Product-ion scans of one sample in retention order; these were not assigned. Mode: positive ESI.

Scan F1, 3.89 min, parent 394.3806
57.0702 / 4
59.0627 / 97
114.1326 / 12
116.1447 / 10
149.0239 / 49
150.0271 / 61
151.0275 / 93
152.0308 / 29
168.0358 / 11
169.0402 / 14
281.1652 / 13
282.1660 / 13
311.1645 / 6
377.2674 / 4
377.3209 / 13
377.3376 / 9
394.3802 / 100

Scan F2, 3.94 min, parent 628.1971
207.0331 / 4
223.0628 / 20
241.0746 / 4
266.9982 / 12
281.0512 / 12
297.0817 / 8
341.0197 / 16
355.0693 / 70
371.0997 / 100
429.0898 / 12
445.1184 / 25
593.1535 / 8
628.1939 / 78

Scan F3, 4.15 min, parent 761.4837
179.1068 / 3
184.0727 / 4
219.1742 / 63
688.3990 / 3
744.4577 / 9
761.4830 / 100

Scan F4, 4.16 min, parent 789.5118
184.0722 / 6
185.0793 / 1
219.1706 / 1
398.2996 / 1
603.5349 / 1
604.5320 / 15
611.3185 / 1
687.1824 / 1
729.3107 / 1
729.4463 / 1
772.5571 / 1
783.8034 / 1
787.0178 / 1
789.5147 / 100

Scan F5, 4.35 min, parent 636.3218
589.2800 / 9
619.2933 / 100
636.3174 / 16

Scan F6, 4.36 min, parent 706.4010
88.1125 / 14
184.0709 / 47
301.1454 / 2
413.2606 / 5
428.2271 / 2
428.2882 / 6
521.2842 / 7
591.5385 / 21
662.4714 / 2
671.3916 / 2
689.4114 / 3
689.5189 / 4
706.3970 / 100

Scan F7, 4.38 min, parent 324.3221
149.0233 / 28
205.0878 / 12
279.0923 / 2
279.1594 / 23
306.2501 / 1
324.3235 / 100

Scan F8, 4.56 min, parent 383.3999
301.1408 / 100
338.3396 / 8
383.3987 / 96

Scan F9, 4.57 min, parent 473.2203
147.0209 / 11
165.0310 / 5
229.0024 / 5
305.0338 / 5
361.0971 / 12
417.1595 / 100
473.2220 / 51

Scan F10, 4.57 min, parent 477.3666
215.1433 / 9
223.0526 / 11
271.2057 / 14
279.1135 / 25
305.0344 / 12
335.1774 / 47
361.0965 / 32
417.1589 / 100
477.3686 / 6

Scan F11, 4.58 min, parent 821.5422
219.1735 / 13
350.1697 / 38
568.3361 / 36
603.3273 / 4
786.5076 / 100
804.5086 / 7
804.5341 / 6

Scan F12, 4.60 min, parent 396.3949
59.0634 / 100
338.3381 / 15
396.3941 / 85

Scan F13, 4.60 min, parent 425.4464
88.1133 / 100
407.3957 / 4
408.3335 / 4
425.4486 / 36

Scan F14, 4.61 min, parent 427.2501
59.0622 / 1
88.1136 / 2
149.0143 / 1
164.9844 / 10
179.0008 / 18
179.1050 / 1
180.9870 / 2
192.9830 / 2
194.9920 / 3
217.0201 / 1
247.0655 / 11
261.0731 / 3
261.1082 / 1
263.0607 / 1
345.1545 / 1
392.3910 / 1
409.3744 / 1
409.3966 / 1
410.4143 / 1
427.2534 / 100

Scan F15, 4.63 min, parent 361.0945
57.0718 / 1
59.0627 / 2
83.0519 / 4
91.0573 / 5
93.0694 / 1
105.0339 / 1
131.0794 / 1
141.0746 / 1
147.0117 / 1
147.0230 / 3
159.0786 / 5
163.0767 / 6
164.0757 / 4
165.0078 / 1
165.0315 / 2
211.0502 / 1
215.1419 / 12
223.0522 / 22
229.0036 / 4
240.9963 / 2
241.0651 / 2
249.0708 / 2
279.1153 / 7
287.0187 / 2
297.1239 / 2
300.9129 / 2
301.1425 / 26
302.1366 / 7
305.0338 / 19
305.1351 / 4
325.2105 / 1
326.2357 / 2
343.2556 / 3
344.1552 / 4
361.0950 / 100

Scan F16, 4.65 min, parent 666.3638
509.1848 / 10
565.2460 / 8
621.3087 / 90
666.3663 / 100

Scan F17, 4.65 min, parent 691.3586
71.0629 / 6
301.1414 / 26
413.2656 / 100
576.5073 / 4
691.3685 / 61

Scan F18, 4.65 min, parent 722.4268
102.1291 / 24
509.1834 / 1
565.2445 / 1
621.3102 / 24
722.4288 / 100

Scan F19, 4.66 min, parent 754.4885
116.1053 / 2
132.1373 / 25
133.1435 / 9
134.0941 / 2
338.3429 / 3
413.2663 / 9
417.1629 / 51
621.2819 / 5
621.3238 / 21
639.6030 / 5
694.3536 / 11
694.3910 / 7
698.1724 / 7
723.1528 / 4
737.2508 / 5
754.4792 / 100

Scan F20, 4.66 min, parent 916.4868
509.1832 / 6
565.2457 / 9
621.3091 / 100
638.3370 / 40
916.4871 / 11

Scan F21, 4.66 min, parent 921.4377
301.1400 / 18
643.2907 / 100
921.4426 / 75

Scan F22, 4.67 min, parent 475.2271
147.0200 / 6
165.0306 / 5
362.1977 / 6
363.1007 / 9
363.1964 / 6
417.1532 / 9
417.1739 / 5
418.1608 / 29
418.2596 / 4
419.1617 / 100
475.2253 / 82

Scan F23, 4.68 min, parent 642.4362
119.0857 / 7
385.2951 / 9
487.3434 / 9
505.3523 / 21
512.1921 / 9
513.1963 / 11
568.2536 / 5
569.2533 / 10
625.3185 / 100
625.4048 / 50
642.4329 / 34

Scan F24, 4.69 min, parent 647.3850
184.0730 / 16
527.3393 / 2
629.2913 / 3
629.3196 / 3
630.4308 / 7
647.3898 / 100

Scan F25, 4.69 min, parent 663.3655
215.1443 / 4
271.1944 / 2
453.1183 / 8
509.1719 / 2
509.1858 / 12
510.1881 / 2
551.3096 / 12
565.2383 / 8
607.3683 / 4
621.3087 / 55
622.3036 / 36
645.4026 / 3
646.5219 / 3
663.3617 / 100

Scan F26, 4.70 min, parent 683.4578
510.1889 / 9
511.1900 / 14
566.2504 / 5
567.2498 / 15
621.3093 / 5
622.3090 / 21
623.3140 / 100

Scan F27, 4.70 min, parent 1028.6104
565.2444 / 7
621.3080 / 100
638.3337 / 47
1028.6084 / 18

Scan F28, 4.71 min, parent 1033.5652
413.2654 / 35
643.2890 / 64
1033.5627 / 100

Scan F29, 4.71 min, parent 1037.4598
400.2465 / 6
416.2749 / 5
417.1626 / 22
509.1764 / 6
565.2458 / 11
621.3080 / 100
639.3411 / 6
646.3120 / 8
993.4955 / 4
1037.4601 / 92

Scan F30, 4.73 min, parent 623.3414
215.1419 / 5
223.0510 / 13
224.0547 / 11
225.0570 / 5
271.2046 / 7
272.2074 / 10
273.2101 / 6
279.1130 / 11
280.1169 / 12
281.1182 / 7
335.1771 / 9
336.1784 / 15
337.1820 / 11
434.1564 / 6
435.1543 / 6
453.1214 / 6
454.1252 / 19
455.1274 / 23
509.1835 / 10
510.1862 / 59
511.1898 / 100
566.2479 / 27
567.2516 / 90
621.3297 / 5

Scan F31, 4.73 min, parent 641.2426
511.1896 / 12
512.1934 / 15
567.2505 / 6
568.2549 / 16
623.3135 / 13
624.3169 / 100

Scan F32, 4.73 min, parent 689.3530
69.0474 / 14
484.3587 / 3
621.3034 / 6
627.3044 / 3
629.3286 / 49
643.2913 / 6
646.3430 / 2
647.3439 / 3
648.2944 / 8
689.3455 / 100

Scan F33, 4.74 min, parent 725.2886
623.3121 / 7
624.3182 / 14
643.2875 / 100
684.2313 / 14
725.2848 / 69

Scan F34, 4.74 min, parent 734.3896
184.0728 / 25
565.2483 / 5
621.3062 / 100
734.3930 / 74

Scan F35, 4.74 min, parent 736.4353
115.0900 / 2
116.1066 / 2
116.1437 / 38
184.0704 / 2
313.2680 / 2
547.4725 / 2
621.2938 / 2
621.3168 / 3
622.3087 / 4
623.3101 / 7
734.0745 / 2
736.4294 / 100

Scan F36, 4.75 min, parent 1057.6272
419.3118 / 5
437.1854 / 4
509.1793 / 4
510.1849 / 4
565.2418 / 4
566.2459 / 6
621.3074 / 86
622.3113 / 100
638.3337 / 41
639.3354 / 48
1057.6387 / 61

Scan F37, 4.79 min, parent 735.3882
114.0903 / 3
115.0880 / 5
184.0741 / 20
185.0770 / 4
510.1886 / 3
621.3023 / 17
622.3127 / 65
735.3928 / 100

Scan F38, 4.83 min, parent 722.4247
102.1284 / 21
509.1837 / 2
565.2480 / 1
621.3091 / 26
722.4280 / 100

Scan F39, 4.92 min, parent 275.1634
59.0643 / 7
88.1128 / 10
98.9754 / 21
113.9510 / 39
128.9536 / 67
130.9778 / 5
131.0797 / 10
131.9610 / 15
154.9322 / 8
154.9759 / 66
154.9997 / 8
155.9756 / 8
168.9459 / 22
174.0068 / 13
214.8675 / 6
214.9514 / 19
215.0351 / 21
216.1355 / 6
233.1532 / 6
234.0518 / 9
238.8698 / 5
240.1246 / 6
240.1640 / 9
240.2026 / 9
256.9621 / 100
257.2277 / 5
258.1521 / 8

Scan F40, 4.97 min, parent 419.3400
57.0729 / 7
71.0876 / 17
85.1030 / 12
127.1488 / 16
149.0234 / 100
275.1642 / 32
293.1737 / 8

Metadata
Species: Mus musculus
Study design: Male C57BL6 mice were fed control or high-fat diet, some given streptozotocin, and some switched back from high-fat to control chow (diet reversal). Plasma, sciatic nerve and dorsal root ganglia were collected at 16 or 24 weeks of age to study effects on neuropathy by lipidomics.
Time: 24 weeks of age
Treatment: high-fat diet plus streptozotocin
Material: sciatic nerve
Strain: C57BL/6
Study: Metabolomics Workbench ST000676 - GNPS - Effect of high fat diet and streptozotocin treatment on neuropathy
